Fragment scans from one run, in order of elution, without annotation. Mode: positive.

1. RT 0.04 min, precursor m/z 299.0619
mz,intensity
299.0609,43
285.0282,100
268.9961,39
144.8267,12
91.0578,29

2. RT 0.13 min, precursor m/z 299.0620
mz,intensity
299.0620,33
285.0286,100
283.0528,20
268.9973,46
220.2399,45
152.0361,10
111.8452,10
91.0580,20
50.9848,10

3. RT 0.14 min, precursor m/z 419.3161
mz,intensity
349.0468,5
273.7621,4
230.9309,4
224.2858,7
198.8819,4
149.0236,80
85.1018,47
71.0863,100
57.0707,55

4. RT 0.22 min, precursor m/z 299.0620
mz,intensity
299.0602,32
285.0280,100
268.9958,39
221.1365,46
192.9918,14
146.8590,13
136.8994,11
91.0580,28
73.0473,12

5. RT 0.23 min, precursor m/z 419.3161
mz,intensity
330.7114,4
224.2696,8
149.0236,98
123.9306,4
85.1019,50
72.0130,4
71.0863,100
57.0706,54

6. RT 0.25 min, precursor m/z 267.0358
mz,intensity
267.0325,15
265.0206,17
252.9823,20
229.0017,27
227.0215,9
224.8122,11
91.0579,100
73.0475,74

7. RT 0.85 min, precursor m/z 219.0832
mz,intensity
219.0831,100
202.0570,8
180.9867,2
177.0612,57
159.0508,79
90.9773,16
86.9932,9
86.0973,2
84.0231,2
82.9454,5
62.9824,15

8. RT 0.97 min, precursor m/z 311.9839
mz,intensity
267.0956,9
219.0752,2
214.0063,18
192.0246,6
183.0745,6
164.9303,100
62.9826,3

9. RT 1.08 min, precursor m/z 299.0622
mz,intensity
299.0627,100
285.0310,5
283.0290,22
281.0523,9
221.8938,15
167.8508,4
167.8285,4
109.0295,5
91.0580,8
73.0477,5

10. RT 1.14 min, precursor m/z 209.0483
mz,intensity
209.0475,100
187.8730,84
125.0353,86

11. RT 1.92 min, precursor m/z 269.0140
mz,intensity
224.8315,13
207.0182,16
189.0075,10
187.0077,40
184.9923,16
168.9979,72
156.9978,100
154.9819,14
153.9983,10
149.0127,11
142.9827,6
130.9825,42
116.9665,15
115.0391,7
80.9453,6

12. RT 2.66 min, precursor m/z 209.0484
mz,intensity
203.9391,100
185.9288,31
173.0397,26
164.8331,29
135.0238,86
123.0233,42

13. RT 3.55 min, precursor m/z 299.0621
mz,intensity
299.0618,100
285.0280,12
283.0302,25
281.0536,4
270.9402,3
268.9958,5
220.2603,20
220.2386,4
191.0372,4
91.0581,6
85.0729,4

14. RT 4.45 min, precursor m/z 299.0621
mz,intensity
299.0621,100
285.0279,10
283.0300,16
281.0525,4
266.9997,4
220.2730,5
220.2473,17
113.0876,3

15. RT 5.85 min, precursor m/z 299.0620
mz,intensity
299.0616,100
285.0295,6
283.0300,19
281.0516,6
220.2725,10
220.2457,19
156.1740,4
91.0577,7

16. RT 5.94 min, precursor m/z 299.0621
mz,intensity
299.0619,100
285.0287,11
283.0314,19
267.0013,7
255.8321,6
220.2587,28
207.8482,5
99.9470,5
91.0578,11
91.0508,6

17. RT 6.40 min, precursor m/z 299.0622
mz,intensity
299.0624,100
285.0281,8
283.0312,24
281.0520,10
266.9991,9
220.2469,26
173.1225,5
63.0580,5

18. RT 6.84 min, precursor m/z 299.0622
mz,intensity
299.0623,100
285.0260,7
283.0308,18
281.0520,8
259.2304,6
220.2483,28
194.1324,6
147.0542,6
91.0579,7
71.9448,6
62.9515,6
55.9652,5

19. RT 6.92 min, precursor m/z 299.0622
mz,intensity
299.0622,100
285.0250,6
283.0313,16
220.2544,23
154.0340,5
140.0196,4
139.0826,5

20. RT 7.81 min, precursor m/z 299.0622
mz,intensity
299.0622,100
283.0312,24
103.8923,6
94.8911,5

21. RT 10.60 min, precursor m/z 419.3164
mz,intensity
258.2735,6
149.0236,78
85.1018,44
71.0863,100
57.0707,53
53.0334,6

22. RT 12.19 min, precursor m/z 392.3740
mz,intensity
232.9411,6
224.8041,14
74.0971,100
57.0707,13

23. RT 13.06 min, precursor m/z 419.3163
mz,intensity
391.2771,5
336.1013,5
303.3406,8
288.7126,6
269.8823,7
250.2658,6
149.0238,80
85.1020,42
71.0863,100
57.0707,48

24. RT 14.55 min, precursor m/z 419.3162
mz,intensity
316.7030,5
307.1114,8
303.3255,8
251.0455,14
204.8033,5
149.0236,78
113.0867,6
85.1019,49
71.0863,100
57.0706,50

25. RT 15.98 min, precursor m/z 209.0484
mz,intensity
186.1764,94
182.8141,81
179.4647,94
108.7082,100
69.3018,97

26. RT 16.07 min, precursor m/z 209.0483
mz,intensity
209.0479,66
134.8756,26
125.0823,100
86.9800,28
55.0554,31

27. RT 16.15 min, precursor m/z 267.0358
mz,intensity
267.0323,19
252.9825,18
229.0018,32
227.0225,17
224.7996,24
197.2444,9
186.8663,9
91.0580,100
73.0476,47
57.0706,13

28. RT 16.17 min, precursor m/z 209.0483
mz,intensity
209.0481,60
169.3369,19
138.4549,21
125.0822,100
114.2647,24
108.6874,21

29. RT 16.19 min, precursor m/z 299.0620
mz,intensity
299.0618,100
285.0278,75
268.9962,20
224.8472,28
91.0579,25
61.0407,13

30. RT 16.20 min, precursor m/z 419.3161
mz,intensity
398.7943,5
303.3318,9
217.2676,5
175.1452,5
149.0236,90
96.0877,5
85.1020,36
79.0802,6
71.0862,100
57.0706,55

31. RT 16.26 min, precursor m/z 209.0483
mz,intensity
209.0484,33
125.0823,100
103.1316,14
103.0715,16

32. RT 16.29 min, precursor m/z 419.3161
mz,intensity
300.9876,4
149.0236,80
119.0002,5
85.1019,36
71.0863,100
57.0706,50

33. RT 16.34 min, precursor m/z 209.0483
mz,intensity
209.0480,35
130.7218,21
125.0826,100
55.6565,17
51.3588,18

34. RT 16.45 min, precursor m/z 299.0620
mz,intensity
299.0625,100
285.0273,96
268.9964,29
267.0193,20
230.1565,18
221.9543,28
221.9313,42
131.1658,17
108.9083,23
102.8569,17
91.0578,32
73.0476,18

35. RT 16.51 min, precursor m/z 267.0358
mz,intensity
252.9829,23
229.0014,21
227.0222,17
224.8085,16
224.7872,16
223.8848,12
101.1288,11
91.0581,100
73.0514,11
73.0476,57

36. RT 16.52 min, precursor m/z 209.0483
mz,intensity
209.0480,27
148.8298,16
125.0829,100

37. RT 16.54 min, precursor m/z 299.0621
mz,intensity
299.0618,61
285.0285,100
268.9986,45
243.9227,17
235.9030,15
220.2751,46
220.2501,29
219.9362,16
112.9315,14
97.8533,16
91.0583,20
67.0511,16
52.9443,14

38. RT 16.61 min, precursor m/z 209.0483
mz,intensity
209.0478,41
167.0933,16
125.0825,100
71.0853,15
54.8998,13

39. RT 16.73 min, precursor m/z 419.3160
mz,intensity
224.8042,8
149.0237,82
137.1298,4
127.9624,5
85.1018,49
71.0863,100
57.0707,45

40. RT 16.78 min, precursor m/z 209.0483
mz,intensity
209.0475,52
125.0825,100
113.1921,24
108.4107,26
92.7714,28
60.7617,24
58.2382,27

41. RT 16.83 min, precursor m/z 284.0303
mz,intensity
270.0037,38
269.9781,100
224.8034,42
224.7830,22
178.0002,23
91.0580,55
73.0473,32

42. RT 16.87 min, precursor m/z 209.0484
mz,intensity
209.0474,62
125.0820,100
94.0385,26

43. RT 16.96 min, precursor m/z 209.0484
mz,intensity
209.0485,100
171.7858,42
125.0823,58

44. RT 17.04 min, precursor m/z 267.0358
mz,intensity
267.0322,22
252.9838,20
247.0109,13
229.0017,26
91.0580,100
73.0476,71

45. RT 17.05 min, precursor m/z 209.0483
mz,intensity
209.0486,71
125.0826,100
105.9557,20

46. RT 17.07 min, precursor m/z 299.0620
mz,intensity
299.0615,100
285.0285,84
268.9977,42
258.8377,14
220.2696,59
128.1698,12
100.0386,16
91.0580,22
70.9110,14

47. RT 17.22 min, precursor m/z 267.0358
mz,intensity
267.0320,17
265.0205,7
257.0301,7
252.9833,25
229.0014,27
227.0215,8
212.8989,6
184.8899,7
91.0579,100
73.0475,61
69.8802,6
66.0436,7

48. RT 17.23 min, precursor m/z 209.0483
mz,intensity
209.0481,100
167.0563,19
125.0823,61
105.1194,21

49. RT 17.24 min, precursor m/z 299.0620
mz,intensity
299.0619,62
285.0283,100
268.9969,44
220.2649,76
126.8555,14
91.0581,34
60.0159,15

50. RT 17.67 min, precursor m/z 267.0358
mz,intensity
265.0201,16
252.9844,20
229.0021,27
227.0238,9
221.9312,20
91.0579,100
73.0476,69
69.9835,8

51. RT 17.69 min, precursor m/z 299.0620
mz,intensity
299.0625,39
285.0278,100
268.9961,33
91.0577,19
73.0474,14

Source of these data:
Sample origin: Escherichia coli
Mass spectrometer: Q Exactive HF
Preparation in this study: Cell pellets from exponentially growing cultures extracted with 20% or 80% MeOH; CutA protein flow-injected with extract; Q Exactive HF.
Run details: genotype: wild type; extract: 20% methanol; treatment: CutA protein flow injection
Project: Native metabolomics of E.coli CutA with cell extracts of E.coli and S.elongatus WT and deltaCutA
Tags: CutA, native metabolomics
Repository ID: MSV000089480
